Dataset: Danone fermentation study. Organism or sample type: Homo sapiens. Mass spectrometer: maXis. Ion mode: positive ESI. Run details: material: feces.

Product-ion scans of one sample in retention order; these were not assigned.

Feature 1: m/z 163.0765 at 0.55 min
mzs = [85.062,105.032,106.039,116.051,121.017,122.057,127.071,128.161,134.054,144.051,145.046,146.085,163.076]
intensities = [5,59,5,4,6,4,5,7,4,9,6,5,100]

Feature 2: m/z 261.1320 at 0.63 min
mzs = [84.042,86.061,121.090,132.107,140.064,146.102,163.059,169.133,170.093,173.042,175.080,179.003,185.049,189.035,189.124,198.084,198.116,209.073,209.915,212.138,215.075,223.968,232.098,232.985,242.146,243.052,244.072,244.149]
intensities = [48,64,52,64,50,57,50,45,55,52,45,50,62,52,67,45,57,100,48,60,52,48,67,52,79,48,67,83]

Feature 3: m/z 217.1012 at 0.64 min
mzs = [81.031,83.048,84.960,105.034,127.080,152.108,155.970,161.049,171.033,171.069,172.134,173.013,174.099,177.012,177.955,179.000,195.016,195.048,197.014,198.018,199.043,200.089,204.057,207.036,209.038,213.046,215.028,217.104]
intensities = [3,2,3,12,3,3,2,3,2,2,3,2,4,4,2,4,4,4,8,3,3,2,7,3,3,3,11,100]

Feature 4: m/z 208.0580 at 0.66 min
mzs = [91.054,105.038,108.081,144.043,148.037,148.118,152.047,162.055,163.056,166.078,167.084,173.135,176.003,177.070,179.012,183.917,184.971,190.050,191.049,191.068,195.051,208.061]
intensities = [2,4,2,9,2,3,3,100,10,3,2,2,3,3,2,2,3,28,5,4,3,19]

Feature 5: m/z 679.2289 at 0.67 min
mzs = [197.125,203.066,213.097,337.105,338.105,339.108,365.068,365.138,366.138,367.140,368.150,390.366,463.535,492.102,541.188,603.550]
intensities = [3,2,3,52,4,5,4,100,32,5,2,3,2,3,2,2]

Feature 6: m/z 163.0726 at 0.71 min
mzs = [105.009,105.033,110.001,113.037,116.049,117.053,123.042,126.987,127.972,130.046,133.052,134.058,140.040,140.063,144.044,146.058,152.046,160.041,163.075]
intensities = [8,51,4,9,19,6,6,5,5,7,6,8,9,7,18,5,9,7,100]

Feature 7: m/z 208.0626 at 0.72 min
mzs = [105.036,105.069,144.044,148.041,161.056,162.055,163.057,165.114,179.001,187.069,190.050,191.031,206.113,208.061]
intensities = [4,2,5,4,3,100,11,3,2,4,24,3,2,32]

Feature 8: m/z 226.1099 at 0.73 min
mzs = [82.065,101.062,105.033,106.033,110.974,122.067,125.062,126.006,126.054,137.023,142.976,149.060,159.958,161.093,163.043,163.104,167.873,179.115,181.045,182.084,202.936,207.045,208.056,209.094,213.042,215.023,218.095,226.108]
intensities = [9,6,8,8,5,6,6,6,16,4,5,5,4,5,5,5,6,13,9,5,4,4,5,6,5,5,7,100]

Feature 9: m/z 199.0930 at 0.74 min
mzs = [81.070,105.032,109.059,126.088,146.043,147.943,153.091,158.000,163.076,169.046,169.082,170.973,174.974,177.988,181.084,182.084,189.043,190.052,199.096]
intensities = [5,5,6,5,5,4,8,12,11,5,9,4,4,4,10,9,5,8,100]

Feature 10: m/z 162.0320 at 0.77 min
mzs = [81.034,88.000,97.100,105.031,106.028,116.046,119.959,127.079,129.052,133.053,138.027,138.989,139.036,144.044,145.045,147.041,148.040,152.860]
intensities = [15,24,17,100,20,25,18,30,22,18,18,19,36,96,13,31,23,18]

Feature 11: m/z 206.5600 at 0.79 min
mzs = [77.040,105.033,109.028,116.053,125.055,137.016,144.044,144.086,148.038,161.045,161.062,162.055,173.071,174.961,177.071,177.094,178.991,182.079,189.091,190.052]
intensities = [13,32,7,7,8,7,21,5,7,5,17,100,10,8,6,7,5,9,5,18]

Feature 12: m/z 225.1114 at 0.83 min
mzs = [77.038,101.062,123.093,126.054,127.040,133.018,153.985,159.968,161.060,162.068,167.005,172.990,177.088,179.086,181.021,184.029,185.009,187.015,193.046,200.967,202.953,202.997,206.072,208.111,209.087,212.064,221.006,225.111]
intensities = [7,9,8,22,10,7,6,7,6,5,8,7,7,10,5,6,8,5,8,5,6,11,9,8,8,11,8,100]

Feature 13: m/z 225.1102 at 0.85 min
mzs = [82.064,83.047,86.072,107.071,126.059,139.113,151.113,156.006,159.024,161.016,166.046,178.980,179.114,179.979,185.080,190.069,197.076,200.972,207.104,208.054,209.114,213.030,213.070,220.984,225.111]
intensities = [7,13,5,4,5,7,6,5,5,4,6,6,4,4,7,4,6,4,4,8,5,4,7,4,100]

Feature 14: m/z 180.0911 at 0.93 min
mzs = [79.057,84.959,95.048,97.102,107.084,118.048,119.087,122.064,125.097,127.053,129.029,135.053,139.965,143.100,144.064,144.108,149.064,154.954,157.976,160.039,160.925,160.944,162.011,163.041,169.980,170.138,171.085,180.089]
intensities = [6,4,5,6,4,13,4,5,5,10,6,6,4,4,5,5,5,4,5,5,5,5,5,6,4,5,100,81]

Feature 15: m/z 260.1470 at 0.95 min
mzs = [105.035,125.093,127.052,143.106,155.072,167.081,171.085,172.091,173.044,178.948,179.087,180.090,180.989,181.092,182.092,183.106,198.154,199.067,206.080,213.055,217.074,221.008,223.122,227.076,232.076,241.074,242.033,243.026]
intensities = [15,14,11,43,14,14,70,19,10,12,12,100,11,19,15,10,10,11,13,22,43,10,13,13,14,14,12,10]

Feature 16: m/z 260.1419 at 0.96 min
mzs = [83.085,84.078,97.099,125.092,143.108,153.069,155.018,157.089,171.088,172.089,173.047,173.077,179.906,180.044,180.091,181.050,182.059,188.090,189.029,217.074,229.008,231.106,235.055,235.083,240.975,243.032,243.071,249.022]
intensities = [7,8,8,13,25,11,8,8,37,7,10,8,8,10,100,15,8,11,8,31,12,8,12,9,9,18,15,9]

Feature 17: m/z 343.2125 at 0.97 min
mzs = [105.032,163.075,164.079,181.085,183.099,184.103]
intensities = [9,36,3,8,100,11]

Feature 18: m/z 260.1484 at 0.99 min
mzs = [90.094,98.951,101.059,121.066,125.099,129.068,138.175,143.105,143.873,144.075,144.110,144.997,151.076,162.082,171.086,171.990,180.091,194.084,199.065,200.078,217.026,217.077,218.994,219.058,232.046,234.907,243.033,243.158]
intensities = [8,9,8,11,36,10,12,68,12,8,13,9,7,13,27,9,100,12,14,12,8,23,10,11,8,8,7,8]

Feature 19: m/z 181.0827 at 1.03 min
mzs = [95.083,95.968,97.099,111.062,111.963,123.043,126.988,127.052,129.993,131.970,135.109,136.075,139.960,141.088,141.965,143.107,157.974,159.971,165.053,165.094,168.045,171.090,175.963,177.022,177.967,181.081]
intensities = [4,5,5,5,4,6,6,6,6,5,5,5,4,6,9,7,8,9,5,10,5,7,4,9,5,100]

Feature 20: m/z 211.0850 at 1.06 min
mzs = [95.082,97.990,98.002,105.033,106.038,121.093,125.986,141.005,143.048,146.969,149.060,150.061,150.098,151.063,152.046,153.090,154.063,164.066,165.092,167.003,175.047,175.090,177.090,190.102,192.071,193.082,196.057,204.976]
intensities = [4,5,4,50,4,6,7,4,3,7,100,14,4,6,5,4,7,4,5,8,5,5,6,6,5,5,7,6]

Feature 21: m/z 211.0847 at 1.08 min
mzs = [85.102,105.033,105.071,106.039,123.009,123.040,125.987,126.067,145.064,149.058,150.063,154.064,154.941,158.974,167.065,170.923,171.029,172.022,179.007,186.959,189.032,193.157,199.043,203.084,207.056,208.069,211.084]
intensities = [5,34,5,10,3,3,4,4,3,100,18,7,4,3,4,3,5,4,3,3,5,4,3,5,4,3,47]

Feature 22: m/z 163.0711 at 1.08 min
mzs = [79.052,90.947,105.033,139.035,139.053,139.981]
intensities = [10,10,100,19,13,13]

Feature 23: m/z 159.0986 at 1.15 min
mzs = [79.055,88.971,95.082,97.063,98.094,99.078,106.986,108.998,113.098,113.963,123.084,124.026,124.994,136.015,141.090,141.961,148.016,153.959,159.098]
intensities = [7,6,6,10,3,8,4,5,17,3,17,3,4,5,100,7,4,5,5]

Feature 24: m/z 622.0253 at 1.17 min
mzs = [141.092,144.109,163.041,210.975,227.955,240.902,246.932,247.938,300.065,307.116,310.002,332.942,339.053,357.163,365.114,369.028,413.977,440.264,460.656,470.032,494.780,515.108,520.754,539.967,540.006,606.814,614.484,622.026]
intensities = [8,10,9,8,8,8,11,10,8,11,8,9,8,9,10,8,9,8,8,11,9,9,9,9,9,8,8,100]

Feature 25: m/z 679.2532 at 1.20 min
mzs = [125.126,149.062,165.081,181.078,183.100,215.040,249.049,267.064,275.028,315.125,337.107,338.110,339.112,365.027,365.137,366.138,367.149,415.476,496.953,498.757,501.972,504.943,519.806,525.006,533.789,582.503,585.162,646.013]
intensities = [3,2,2,3,2,2,2,2,3,3,60,15,4,2,100,31,4,2,2,2,4,5,3,3,2,3,3,2]

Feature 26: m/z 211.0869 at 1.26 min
mzs = [83.085,84.960,95.048,97.995,105.031,105.073,149.058,150.061,154.061,167.094,169.088,181.081,183.062,189.996,193.079,196.055,197.014,211.084]
intensities = [6,5,11,8,33,10,100,20,8,8,6,6,15,6,5,5,4,25]

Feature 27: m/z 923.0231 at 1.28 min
mzs = [212.916,227.928,229.919,236.960,246.921,247.933,250.916,256.969,319.935,321.930,339.938,342.922,433.940,453.950,523.953,545.959,563.973,565.961,566.932,655.984,657.967,677.975,678.983,679.983,789.988,790.992,808.002,923.010]
intensities = [5,4,4,4,7,9,7,4,6,18,7,4,8,9,5,9,5,19,4,4,5,39,8,4,57,12,6,100]

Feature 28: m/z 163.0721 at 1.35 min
mzs = [105.035,106.035,133.101,139.052,144.996,145.085,149.038,153.058,159.014,163.075]
intensities = [52,4,4,6,7,10,6,5,4,100]

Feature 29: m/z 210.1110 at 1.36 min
mzs = [96.043,105.033,126.067,134.015,147.093,148.046,149.060,150.048,154.061,159.007,167.039,175.084,183.997,193.131,195.128,196.056,196.119,197.013,198.012,210.112]
intensities = [7,46,21,7,6,5,100,5,4,9,6,5,5,8,8,12,7,7,5,14]

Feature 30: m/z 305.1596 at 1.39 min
mzs = [106.043,123.049,133.092,150.983,163.120,182.987,189.048,200.111,202.083,215.034,218.871,227.738,238.073,245.010,257.032,258.882,259.152,261.139,265.014,266.996,275.055,278.132,283.827,285.120,292.907,293.092,303.151,305.158]
intensities = [10,6,6,5,4,6,4,8,5,6,7,6,6,6,5,6,6,6,5,5,6,10,9,7,7,8,6,100]
